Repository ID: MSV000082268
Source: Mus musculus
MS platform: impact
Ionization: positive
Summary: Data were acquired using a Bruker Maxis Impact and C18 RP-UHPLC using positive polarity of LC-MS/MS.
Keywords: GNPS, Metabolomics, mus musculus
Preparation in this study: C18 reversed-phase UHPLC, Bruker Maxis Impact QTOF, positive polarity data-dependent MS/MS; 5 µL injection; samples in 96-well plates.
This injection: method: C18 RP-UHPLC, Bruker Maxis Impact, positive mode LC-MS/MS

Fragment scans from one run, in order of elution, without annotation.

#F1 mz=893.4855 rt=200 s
129.1016 26, 216.0972 31, 216.1343 27, 218.1130 15, 226.1175 30
354.2135 30, 425.2480 17, 447.2065 19, 524.3173 19, 530.2921 36
632.3728 42, 632.8732 35, 643.3763 33, 681.9061 42, 682.4086 35
839.4942 31, 840.4967 14, 893.4829 100

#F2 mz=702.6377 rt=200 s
70.0662 13, 84.0448 11, 129.1019 25, 130.0496 84, 147.0759 100
173.1283 69, 183.1490 14, 198.1239 14, 201.1231 30, 216.0973 15
216.1342 13, 226.1183 39, 354.2135 33, 357.2124 12, 425.2508 26
470.7760 11, 503.2454 11, 524.3190 21

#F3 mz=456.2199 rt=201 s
70.0665 12, 84.0809 9, 102.0548 9, 120.0804 14, 129.1022 100
136.0754 16, 140.0688 10, 167.0814 82, 185.0917 66, 217.1339 39
226.1543 58, 227.1570 9, 233.0952 34, 245.1279 13, 293.1492 9
310.1756 37, 407.2291 44, 408.2305 10

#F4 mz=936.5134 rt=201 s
129.1020 6, 173.1283 11, 201.1228 7, 226.1180 10, 354.2133 14
425.2507 7, 515.2822 13, 524.3183 10, 730.4081 9, 732.4317 21
732.9333 16, 733.4343 7, 781.9659 24, 782.4665 20, 782.9684 10
843.4918 10, 884.4610 5, 936.5132 100

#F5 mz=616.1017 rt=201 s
86.0968 100, 102.0547 36, 110.0715 34, 129.1021 30, 226.1183 67
228.1339 36, 231.1228 36, 244.0926 51, 355.1612 83, 431.9283 37
506.9667 35, 519.3143 76, 549.6457 88, 549.9791 90, 550.3126 45
582.6671 48, 583.0024 49, 590.3427 29

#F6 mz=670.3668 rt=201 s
70.0666 16, 84.0444 13, 86.0967 18, 120.0796 13, 129.1019 43
161.0916 22, 169.1317 22, 201.0867 30, 212.1029 13, 216.0987 19
216.1334 13, 226.1179 38, 258.1440 100, 259.1472 55, 263.1387 15
310.2123 15, 455.2694 14, 643.3696 14

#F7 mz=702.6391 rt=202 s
70.0663 15, 84.0451 14, 86.0971 14, 129.1023 34, 130.0498 92
147.0762 100, 169.1332 15, 173.1285 79, 183.1491 17, 198.1243 16
201.1234 34, 216.0985 17, 216.1346 15, 226.1188 48, 354.2140 38
425.2521 30, 470.7789 13, 524.3195 23

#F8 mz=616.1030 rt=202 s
86.0968 95, 102.0552 41, 110.0713 42, 226.1187 81, 228.1348 45
231.1241 43, 244.0925 49, 355.1617 99, 422.2642 36, 431.9301 41
488.8015 40, 506.9684 37, 519.3157 86, 549.6459 100, 549.9815 90
550.3171 51, 582.6701 43, 583.0045 51

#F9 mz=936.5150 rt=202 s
129.1024 12, 147.0765 8, 173.1287 20, 201.1236 15, 226.1188 18
354.2141 26, 357.2137 8, 425.2506 14, 524.3204 17, 730.4090 14
732.4308 26, 732.9349 16, 733.4348 11, 781.9669 31, 782.4693 29
782.9668 12, 843.4940 14, 936.5153 100

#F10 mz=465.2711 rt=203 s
70.0658 5, 86.0966 7, 110.0719 9, 120.0814 12, 127.0862 4
129.1014 5, 136.0758 100, 137.0780 9, 155.0817 14, 156.0776 26
183.1504 8, 193.0982 18, 217.1341 12, 252.1340 4, 295.1667 6
337.2245 8, 366.2169 5, 423.2365 6

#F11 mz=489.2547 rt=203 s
70.0658 62, 84.0456 73, 86.0971 85, 101.0711 40, 110.0717 97
120.0811 80, 129.1017 77, 136.0748 46, 166.0866 72, 183.1496 48
226.1185 50, 226.1560 51, 231.1246 100, 244.0920 40, 263.1393 66
272.1352 67, 315.1764 39, 403.1766 73

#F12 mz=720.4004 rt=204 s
70.0665 20, 84.0452 24, 101.0716 29, 129.1026 35, 169.1339 19
173.1289 100, 198.1247 20, 200.1036 78, 201.0877 78, 201.1235 39
216.0988 21, 218.1143 42, 226.1194 59, 354.2155 51, 425.2527 39
470.7784 20, 524.3210 33, 706.3632 22

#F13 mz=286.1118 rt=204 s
107.0857 5, 117.0701 4, 121.0649 3, 123.0445 8, 124.0518 5
135.0805 30, 139.0208 3, 141.0008 7, 149.0600 10, 151.0581 8
155.0162 12, 163.0759 100, 164.0835 93, 165.0869 8, 169.0682 5
179.0535 8, 197.0637 47, 198.0663 4

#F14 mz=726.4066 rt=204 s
130.0503 40, 147.0766 60, 169.1341 100, 185.1652 94, 197.1291 52
198.1260 20, 213.1603 40, 226.1194 59, 233.1298 20, 310.2141 18
354.2154 49, 356.1944 18, 357.2132 21, 425.2529 56, 524.3215 55
621.3739 24, 655.6882 17, 720.4424 19

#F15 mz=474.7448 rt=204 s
86.0971 50, 120.0813 76, 157.1337 100, 166.0859 35, 185.1287 48
216.0989 41, 226.0828 24, 228.1340 23, 231.1157 16, 243.1090 14
244.0930 62, 276.1342 16, 277.1195 17, 299.1722 36, 328.1312 15
357.1782 23, 373.1538 17, 428.2158 20

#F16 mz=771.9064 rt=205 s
157.0976 100, 171.0767 41, 173.0929 46, 185.0926 72, 189.1243 71
411.1911 50, 419.7216 45, 437.2430 37, 483.7499 73, 484.2513 42
524.2740 47, 533.2845 64, 533.7851 43, 583.8082 83, 584.3094 64
659.8352 37, 704.8621 41, 739.3646 41

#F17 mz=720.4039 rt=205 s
70.0669 21, 84.0457 27, 101.0721 27, 129.1032 36, 173.1301 100
183.1507 19, 198.1259 20, 200.1047 76, 201.0888 74, 201.1246 43
216.0997 22, 218.1152 39, 226.1208 59, 354.2167 54, 425.2553 39
470.7812 19, 524.3243 31, 706.3666 20

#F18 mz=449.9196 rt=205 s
70.0669 26, 72.0820 17, 84.0819 15, 120.0817 87, 129.1033 100
141.1037 14, 143.1189 41, 147.1145 15, 186.1253 42, 199.1090 58
201.1258 15, 217.1357 95, 218.1379 14, 227.1042 87, 245.1304 35
258.1463 22, 276.1578 18, 326.1739 28

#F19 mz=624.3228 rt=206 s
86.0977 3, 101.0722 2, 132.1030 4, 217.0839 6, 217.1351 2
219.1355 5, 245.0789 6, 393.9736 2, 455.9905 2, 475.9973 2
477.9930 4, 540.0107 11, 558.0212 4, 622.0342 100

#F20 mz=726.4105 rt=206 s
86.0979 43, 130.0515 41, 147.0778 57, 169.1353 95, 183.1500 39
185.1665 100, 197.1303 77, 211.1458 38, 213.1623 45, 216.0995 36
221.0947 41, 226.1204 65, 243.1376 61, 263.1425 59, 354.2170 39
425.2540 45, 524.3240 48, 662.4056 42

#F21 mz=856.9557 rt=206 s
86.0976 47, 148.0616 33, 171.1141 46, 181.0983 45, 199.1094 73
203.0868 80, 261.1467 41, 369.1806 41, 447.2126 78, 459.2490 100
701.7196 32, 702.0549 42, 702.3870 31, 707.7247 45, 708.0582 53
708.3915 34, 797.9425 39, 798.4443 45

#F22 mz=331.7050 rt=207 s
86.0976 53, 110.0244 25, 112.0874 30, 113.1081 31, 120.0815 48
141.1028 67, 155.1184 33, 166.0872 32, 175.1199 63, 183.1140 18
183.1383 18, 185.1042 17, 200.1405 21, 253.1674 62, 263.1410 19
288.2047 100, 305.1626 65, 322.1895 85

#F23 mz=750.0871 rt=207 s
169.1343 90, 185.1658 100, 197.1293 52, 198.1268 18, 200.1040 52
201.0880 51, 213.1608 50, 218.1148 37, 226.1198 55, 310.2142 22
354.2160 48, 425.2535 56, 524.3224 57, 525.3251 17, 621.3753 26
706.3651 23, 706.8648 18, 720.4439 23

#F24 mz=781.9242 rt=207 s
86.0976 31, 129.1030 31, 136.0764 96, 181.0984 49, 229.0940 39
239.1521 36, 240.1359 41, 243.1101 41, 257.1617 38, 268.1670 50
276.1358 47, 277.1203 55, 292.1308 100, 294.1458 41, 381.2519 47
420.1909 52, 699.3846 34, 781.9223 52

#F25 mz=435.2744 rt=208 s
70.0669 23, 86.0977 43, 110.0715 13, 116.0703 14, 120.0823 27
129.1026 16, 136.0754 17, 175.1199 30, 183.1507 85, 185.1042 12
211.1452 59, 229.1574 15, 253.1657 38, 263.1398 13, 288.2046 100
289.2065 14, 305.1627 31, 435.2739 64

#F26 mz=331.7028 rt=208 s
86.0968 63, 110.0234 28, 112.0869 33, 113.1073 36, 115.0867 19
120.0807 52, 141.1018 69, 155.1171 35, 166.0860 37, 175.1183 69
183.1131 18, 185.1033 20, 200.1385 20, 253.1656 62, 263.1394 20
288.2024 100, 305.1600 69, 322.1871 75

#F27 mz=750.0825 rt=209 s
86.0970 33, 169.1332 98, 185.1649 100, 197.1281 51, 198.1246 27
200.1029 54, 201.0867 50, 203.0850 38, 213.1599 50, 218.1132 35
226.1180 86, 233.1479 25, 354.2130 46, 355.1616 42, 425.2507 50
454.2288 26, 524.3194 56, 585.3234 62

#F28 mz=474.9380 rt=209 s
70.0660 32, 84.0449 26, 84.0811 24, 86.0967 22, 102.0554 20
104.0536 18, 110.0709 21, 120.0806 100, 129.1019 85, 130.0495 42
136.0753 80, 147.0756 20, 173.0918 30, 201.1238 29, 226.1553 47
229.1191 26, 231.1241 18, 263.1389 35

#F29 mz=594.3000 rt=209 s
70.0662 28, 120.0808 17, 129.1021 73, 136.0752 45, 169.1330 23
173.0918 23, 201.0877 21, 217.1338 17, 226.1547 49, 233.1282 61
234.1319 34, 261.1232 31, 262.1266 23, 263.1393 100, 281.1508 28
282.1529 23, 378.2032 32, 379.2052 49

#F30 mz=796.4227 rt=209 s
136.0754 7, 183.1492 29, 211.1438 23, 242.1500 7, 249.1595 13
277.1551 12, 292.1292 29, 293.1139 31, 294.1174 5, 310.1396 46
311.1431 7, 339.2028 50, 340.2048 10, 374.2076 9, 503.2519 6
520.2761 100, 521.2789 31, 796.4229 9

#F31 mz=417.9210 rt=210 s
70.0662 14, 84.0813 14, 86.0969 10, 112.0867 10, 129.1021 76
136.0757 100, 230.1502 36, 233.1284 20, 235.1442 16, 239.1503 29
254.1502 13, 256.1675 19, 261.1237 9, 275.1502 16, 311.2078 13
321.1556 11, 329.2190 33, 369.2498 10

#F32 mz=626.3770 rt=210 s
129.1022 100, 183.1490 13, 212.1398 13, 230.1501 75, 231.1532 9
233.1283 22, 256.1661 26, 261.1238 26, 311.2086 21, 329.2185 65
330.2213 12, 360.1923 9, 369.2498 18, 442.3032 22, 499.2671 12
516.2927 9, 623.0314 13, 626.3776 19

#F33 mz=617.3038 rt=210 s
86.0968 33, 101.0714 28, 120.0807 33, 132.1019 67, 169.1333 100
173.1284 28, 197.1281 77, 216.0977 41, 217.1335 37, 219.1344 78
245.1291 35, 326.1711 93, 327.1707 36, 328.1664 34, 346.1764 32
371.1937 30, 475.2190 33, 540.0068 30

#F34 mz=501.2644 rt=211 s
84.0452 9, 86.0968 10, 101.0712 10, 120.0807 52, 132.1016 15
136.0756 100, 197.1283 13, 199.1076 25, 227.1026 23, 242.1502 14
243.1349 12, 276.1583 15, 287.1504 51, 288.1533 9, 304.1767 33
404.2411 17, 415.2083 13, 432.2353 30

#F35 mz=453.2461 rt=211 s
86.0968 52, 102.0552 47, 120.0804 30, 157.0607 47, 171.0765 30
175.1189 41, 181.0603 33, 199.0713 50, 200.1393 61, 216.0983 63
226.0826 33, 227.0670 28, 244.0931 43, 253.1660 48, 288.2030 56
305.1612 72, 322.1876 99, 435.2717 100

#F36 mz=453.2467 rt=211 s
86.0969 50, 87.0561 31, 102.0550 52, 120.0807 41, 157.0612 58
175.1193 54, 181.0607 41, 199.0713 51, 200.1391 74, 216.0982 72
226.0826 37, 227.0669 31, 244.0929 46, 253.1664 51, 288.2041 61
305.1613 75, 322.1880 100, 435.2724 93

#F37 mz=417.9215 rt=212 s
70.0667 28, 84.0815 18, 86.0969 15, 129.1019 89, 136.0754 100
183.1492 40, 188.0713 23, 205.0982 17, 230.1499 37, 233.1283 20
235.1432 18, 239.1507 40, 254.1495 16, 256.1690 22, 261.1243 12
275.1498 16, 311.2095 12, 329.2198 34

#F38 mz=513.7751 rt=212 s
70.0658 8, 110.0715 15, 120.0806 10, 136.0760 100, 137.0788 11
155.0814 29, 156.0773 59, 183.1501 15, 217.1340 42, 218.1360 7
235.1444 21, 240.1715 7, 245.1285 10, 252.1352 13, 337.2238 28
365.2193 16, 366.2167 17, 423.2359 17

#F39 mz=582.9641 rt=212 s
70.0664 16, 110.0714 38, 120.0808 12, 129.1024 26, 136.0758 13
169.1334 26, 197.1284 13, 217.1340 12, 226.1553 32, 253.1669 16
263.1394 100, 264.1424 17, 266.1619 22, 326.1713 15, 371.6900 13
377.1937 13, 395.2050 17, 526.2459 16

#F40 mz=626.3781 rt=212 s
70.0664 7, 86.0972 6, 129.1021 34, 136.0755 13, 199.1074 13
227.1028 24, 228.1064 14, 230.1508 15, 233.1281 10, 261.1224 8
311.2083 6, 326.1718 11, 327.1773 9, 329.2183 16, 541.0104 12
623.0331 100, 623.2957 6, 624.0355 25

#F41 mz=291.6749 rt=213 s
70.0665 6, 86.0973 6, 103.0549 12, 112.0873 12, 115.0873 4
120.0812 100, 121.0844 9, 138.0651 3, 143.0818 4, 166.0865 5
185.1044 13, 194.1185 8, 211.1444 7, 217.1347 4, 253.1671 41
254.1697 5, 259.1563 11, 270.1937 5

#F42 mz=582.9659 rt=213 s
70.0664 19, 110.0718 42, 120.0814 15, 129.1024 30, 136.0762 13
169.1344 29, 197.1293 14, 217.1348 13, 226.1561 33, 253.1674 30
263.1403 100, 264.1432 18, 266.1621 22, 326.1732 14, 377.1950 14
395.2057 18, 435.2733 16, 526.2468 16

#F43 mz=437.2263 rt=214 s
70.0667 22, 84.0814 20, 110.0715 48, 120.0809 27, 129.1024 40
136.0758 28, 146.0605 32, 159.0914 28, 181.1339 11, 188.0714 100
189.0739 14, 205.0985 17, 226.1557 22, 254.1507 12, 263.1401 12
266.1617 12, 377.1950 12, 395.2057 12

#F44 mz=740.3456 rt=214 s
102.0555 8, 104.0533 11, 129.1020 12, 145.0609 7, 146.0598 9
159.0923 23, 183.1498 59, 184.1527 8, 188.0713 100, 189.0747 12
205.0981 54, 211.1448 49, 256.0927 11, 318.1823 27, 415.2361 88
416.2383 23, 581.7584 14, 582.2611 10

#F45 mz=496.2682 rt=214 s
70.0664 30, 84.0812 23, 86.0974 22, 110.0718 28, 120.0807 61
129.1027 100, 136.0755 30, 141.1033 28, 169.0980 32, 199.1090 30
204.1356 23, 217.1341 39, 226.1555 30, 227.1028 56, 231.1257 19
245.1302 21, 326.1709 28, 351.2054 25

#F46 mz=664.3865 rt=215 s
86.0975 44, 171.1137 15, 187.0723 16, 199.1817 100, 200.1846 12
216.0985 9, 227.1766 48, 229.0945 12, 284.1982 30, 300.1571 38
374.2417 14, 385.2480 14, 413.2421 28, 471.2592 10, 488.2859 27
587.3549 12, 658.3914 10, 664.3858 14

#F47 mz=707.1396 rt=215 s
120.0811 54, 129.1028 34, 166.0871 100, 183.1501 28, 201.1064 24
216.0992 31, 216.1353 25, 226.1194 34, 229.1018 28, 237.1249 37
339.2048 43, 342.1862 40, 347.1739 31, 354.2167 31, 365.1851 23
470.2458 35, 530.2964 27, 643.3804 29

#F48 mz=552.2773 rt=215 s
101.0717 5, 136.0761 100, 137.0793 10, 165.0553 14, 182.0820 18
183.1501 27, 211.1451 13, 247.1088 9, 268.1671 16, 292.1309 11
293.1152 15, 299.1404 58, 300.1434 11, 327.1356 29, 328.1388 6
351.2047 13, 369.2170 7, 426.2042 6

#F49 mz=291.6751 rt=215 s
70.0664 7, 86.0967 5, 97.0770 5, 103.0546 13, 107.0496 5
112.0874 13, 120.0814 100, 166.0874 4, 172.1097 6, 183.1509 7
185.1042 12, 194.1171 6, 211.1457 10, 215.0748 5, 236.1372 6
253.1657 30, 259.1556 11, 270.1949 4

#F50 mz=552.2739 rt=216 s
84.0446 5, 101.0710 5, 136.0754 100, 137.0789 9, 165.0544 12
182.0811 16, 183.1488 24, 211.1438 10, 247.1076 7, 268.1648 14
292.1293 9, 293.1128 11, 299.1386 47, 300.1424 9, 327.1328 23
328.1368 5, 351.2015 10, 369.2147 5

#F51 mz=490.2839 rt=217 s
86.0969 10, 115.0857 7, 120.0804 100, 121.0840 11, 129.1016 9
130.0874 5, 136.0755 13, 147.1126 10, 191.1177 33, 198.1226 15
219.1129 21, 226.1182 47, 249.1593 6, 260.1962 9, 264.1345 5
389.1818 23, 390.1858 5, 423.2610 8

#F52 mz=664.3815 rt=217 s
70.0655 3, 86.0971 2, 120.0811 9, 136.0750 12, 199.1071 18
199.1801 2, 227.1024 41, 228.1055 3, 243.1339 14, 244.1308 3
261.1438 9, 283.1439 15, 311.1395 6, 340.1849 5, 341.1817 3
358.1973 100, 359.2011 8, 521.2607 5

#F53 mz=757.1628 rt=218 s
120.0804 50, 129.1016 20, 166.0858 94, 173.1281 48, 201.1226 25
217.1331 17, 226.1180 32, 227.1025 20, 237.1224 46, 344.1812 100
345.1843 16, 354.2132 34, 425.2499 21, 524.3176 18, 588.3012 40
730.4080 29, 732.4290 24, 732.9314 19

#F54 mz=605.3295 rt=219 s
127.0862 12, 136.0751 100, 155.0807 36, 169.1327 20, 175.1183 13
180.1013 12, 181.0967 42, 183.1487 18, 197.1277 16, 211.1440 11
240.1697 13, 268.1645 20, 277.1538 29, 292.1282 16, 326.1700 10
351.2019 13, 464.7528 14, 530.3390 14

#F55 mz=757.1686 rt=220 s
101.0716 18, 120.0813 55, 129.1028 21, 166.0873 100, 173.1296 55
201.1244 30, 226.1198 35, 227.1049 14, 237.1249 50, 344.1844 68
354.2158 37, 425.2537 21, 470.7790 14, 524.3223 20, 588.3065 24
730.4142 30, 732.4357 25, 732.9385 18

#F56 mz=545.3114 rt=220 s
120.0815 35, 143.1184 30, 159.0926 52, 170.0610 21, 171.1138 14
199.1090 25, 204.1346 27, 217.1349 100, 227.1041 77, 245.1299 38
298.1202 14, 315.1472 19, 326.1735 49, 338.6895 15, 351.2055 45
450.2741 20, 460.7512 25, 473.2430 16

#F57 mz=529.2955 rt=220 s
70.0662 6, 86.0971 4, 110.0714 4, 120.0816 11, 127.0877 32
128.0909 3, 129.1026 6, 136.0764 7, 155.0821 46, 183.1512 6
217.1342 3, 229.1562 100, 230.1596 10, 231.1243 3, 274.1559 3
284.1405 7, 302.1519 6, 376.2239 3

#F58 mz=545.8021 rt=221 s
70.0664 18, 120.0811 65, 129.1026 21, 143.1180 29, 199.1084 34
204.1349 32, 217.1341 100, 218.1374 17, 219.1494 19, 227.1033 94
245.1293 36, 326.1723 53, 338.6888 14, 351.2041 45, 374.1726 15
450.2727 20, 460.7496 19, 473.2407 15

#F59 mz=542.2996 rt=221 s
70.0665 13, 120.0811 100, 129.1025 27, 141.1026 13, 143.1180 11
147.1132 10, 169.0975 14, 186.1244 11, 199.1083 29, 204.1348 14
217.1341 61, 219.1498 40, 227.1035 66, 234.1455 12, 245.1292 22
247.1447 18, 326.1724 31, 351.2041 18

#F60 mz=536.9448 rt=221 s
70.0665 28, 84.0814 25, 120.0810 100, 129.1026 56, 136.0757 21
169.1339 22, 197.1287 12, 199.1074 18, 217.1342 37, 219.1492 29
226.1552 29, 227.1032 29, 240.1353 19, 245.1295 20, 247.1444 14
263.1399 72, 326.1731 18, 389.1875 15

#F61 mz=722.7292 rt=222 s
120.0810 81, 129.1023 16, 141.1025 12, 169.0977 19, 199.1082 14
217.1341 38, 219.1499 100, 220.1531 15, 227.1032 35, 234.1448 15
245.1292 19, 247.1444 64, 248.1486 13, 318.1825 14, 326.1719 22
617.0038 11, 640.3504 14, 640.6829 13

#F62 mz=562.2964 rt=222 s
70.0663 15, 120.0809 38, 129.1024 21, 166.0866 10, 169.1336 11
181.0975 12, 197.1283 11, 209.0926 9, 217.1341 15, 226.1559 33
245.1287 10, 263.1399 100, 264.1418 16, 326.1725 13, 373.2248 16
389.2195 12, 536.2878 29, 537.2913 9

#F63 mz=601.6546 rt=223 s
70.0657 18, 72.0810 12, 120.0793 42, 129.1008 34, 143.1159 44
171.1108 22, 186.1212 15, 199.1054 45, 217.1309 100, 218.1344 15
227.1002 85, 240.1316 12, 243.1316 12, 245.1252 37, 326.1677 40
544.9537 21, 545.2875 22, 545.6220 12

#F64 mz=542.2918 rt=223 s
70.0654 10, 120.0793 100, 121.0824 11, 129.1005 27, 141.1002 12
147.1106 8, 169.0953 13, 186.1219 11, 199.1056 26, 201.1209 8
217.1310 44, 219.1467 42, 220.1499 7, 227.1002 46, 234.1417 12
245.1254 14, 247.1413 18, 326.1672 20

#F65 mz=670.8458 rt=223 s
136.0740 38, 173.1264 59, 201.1212 100, 202.1237 11, 217.1308 40
235.1407 22, 245.1252 22, 270.1167 34, 300.1881 64, 301.1912 11
337.2201 18, 365.2155 14, 439.7253 11, 502.2714 18, 521.2550 14
521.7561 11, 634.3229 79, 635.3267 31

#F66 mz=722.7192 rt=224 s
120.0791 90, 129.1005 24, 136.0736 32, 169.0951 23, 183.1468 30
199.1060 21, 201.1208 19, 211.1419 28, 217.1309 51, 219.1466 100
227.0995 41, 245.1249 24, 247.1416 57, 299.1351 32, 300.1881 63
326.1684 29, 327.1305 19, 527.2762 24

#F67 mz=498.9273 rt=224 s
70.0646 8, 120.0781 100, 121.0808 9, 129.0992 30, 141.0988 14
169.0931 17, 186.1194 16, 199.1030 14, 217.1284 29, 219.1441 42
220.1476 7, 227.0973 30, 245.1229 12, 247.1384 18, 258.1388 9
326.1638 12, 461.2614 11, 467.2460 8

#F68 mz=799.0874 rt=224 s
120.0782 40, 166.0825 88, 169.1297 77, 185.1607 100, 197.1241 50
213.1550 54, 226.1137 47, 233.1231 21, 237.1181 59, 279.1277 48
310.2057 29, 347.1631 25, 354.2061 47, 365.1762 21, 425.2413 46
524.3072 53, 621.3588 22, 720.4224 24

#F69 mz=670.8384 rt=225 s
136.0721 24, 173.1243 63, 201.1188 100, 202.1213 12, 217.1281 20
235.1378 9, 245.1230 12, 270.1136 36, 300.1851 50, 337.2153 15
365.2108 11, 439.7203 9, 480.2452 10, 502.2668 15, 521.2505 11
537.2661 12, 634.3157 64, 635.3194 23

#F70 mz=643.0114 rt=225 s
86.0951 16, 136.0725 100, 155.0777 31, 175.1148 18, 183.1451 32
211.1393 19, 240.1652 14, 249.1541 61, 266.1078 17, 268.1594 23
277.1480 17, 292.1227 13, 310.2061 12, 351.1951 33, 379.1900 15
464.7433 24, 465.2443 13, 530.3295 26

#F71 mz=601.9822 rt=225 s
70.0647 35, 86.0946 39, 120.0783 100, 129.0990 46, 136.0718 29
143.1157 28, 166.0816 41, 169.1295 44, 185.1608 55, 201.1198 28
217.1289 71, 226.1130 29, 227.0975 59, 229.1136 31, 233.1609 40
245.1241 27, 261.1546 28, 326.1635 32

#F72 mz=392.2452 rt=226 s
86.0949 17, 103.0519 3, 120.0778 100, 121.0808 10, 132.0983 2
233.1591 22, 234.1621 3, 245.1801 6, 261.1532 2

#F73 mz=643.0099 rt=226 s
86.0948 17, 101.0690 12, 136.0720 100, 155.0775 30, 175.1142 18
183.1444 31, 211.1389 18, 240.1648 13, 249.1538 56, 266.1055 17
268.1588 23, 277.1476 15, 292.1221 12, 351.1944 32, 379.1890 13
464.7431 19, 465.2431 12, 530.3282 24

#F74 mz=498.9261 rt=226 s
70.0651 9, 120.0779 100, 121.0810 10, 129.0986 29, 141.0988 13
169.0928 16, 186.1187 15, 199.1021 14, 217.1278 25, 219.1436 40
220.1482 6, 227.0969 28, 245.1218 13, 247.1376 16, 258.1389 7
326.1613 10, 461.2609 10, 467.2457 6
